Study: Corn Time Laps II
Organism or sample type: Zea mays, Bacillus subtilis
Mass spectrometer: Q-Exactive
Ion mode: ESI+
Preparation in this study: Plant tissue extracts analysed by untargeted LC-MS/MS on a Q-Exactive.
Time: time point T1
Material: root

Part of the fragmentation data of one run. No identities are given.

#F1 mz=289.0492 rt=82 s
peak_mz = [279.065,261.054,243.043,235.075,217.065,215.049,192.033,174.022];
I = [0.376,1.000,0.090,0.114,0.282,0.094,0.133,0.094];

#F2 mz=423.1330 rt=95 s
peak_mz = [423.132,379.144,361.133,333.139,320.070,302.058,292.074,274.064,264.080,247.053];
I = [0.556,1.000,0.052,0.049,0.265,0.300,0.084,0.329,0.180,0.099];

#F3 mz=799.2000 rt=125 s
peak_mz = [426.101,396.090,231.048,203.053,191.055,185.042];
I = [1.000,0.158,0.441,0.151,0.128,0.754];

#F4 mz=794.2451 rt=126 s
peak_mz = [242.066,224.056,212.055,196.060,194.045,181.037,166.050];
I = [0.481,1.000,0.116,0.500,0.168,0.081,0.151];

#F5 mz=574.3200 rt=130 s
peak_mz = [543.145,493.281,464.257,349.100,347.096,265.086,251.071,201.037,155.118];
I = [0.125,1.000,0.061,0.076,0.040,0.116,0.044,0.047,0.070];

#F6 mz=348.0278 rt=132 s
peak_mz = [307.000,265.974,255.990,239.995,237.980,221.985,212.001,209.985,181.990,151.979];
I = [0.197,0.357,0.488,0.444,0.328,0.266,0.218,1.000,0.487,0.162];

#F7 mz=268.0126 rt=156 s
peak_mz = [268.013,240.018,212.040,203.034,189.037,166.034,165.043,120.981,102.970,84.960];
I = [0.360,0.098,0.086,0.080,0.105,0.079,0.058,0.070,0.218,1.000];

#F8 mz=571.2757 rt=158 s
peak_mz = [571.275,531.459,489.302,447.258,388.016,285.167,227.126,160.035,150.163,131.055];
I = [1.000,0.059,0.769,0.477,0.057,0.328,0.085,0.057,0.050,0.050];

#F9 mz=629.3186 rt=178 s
peak_mz = [629.317,547.344,505.297,285.169,227.125];
I = [1.000,0.849,0.363,0.106,0.098];

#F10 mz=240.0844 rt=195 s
peak_mz = [240.085,186.801,172.097,158.081,87.044];
I = [0.176,0.040,1.000,0.366,0.886];

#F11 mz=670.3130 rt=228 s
peak_mz = [462.191,351.086,325.107,323.091,307.096,293.080,292.072,265.086,201.055,121.065];
I = [0.580,0.407,1.000,0.055,0.405,0.213,0.054,0.110,0.092,0.105];

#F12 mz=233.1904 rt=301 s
peak_mz = [233.190,217.159,173.100,123.002,88.047,87.044];
I = [1.000,0.161,0.084,0.023,0.115,0.211];
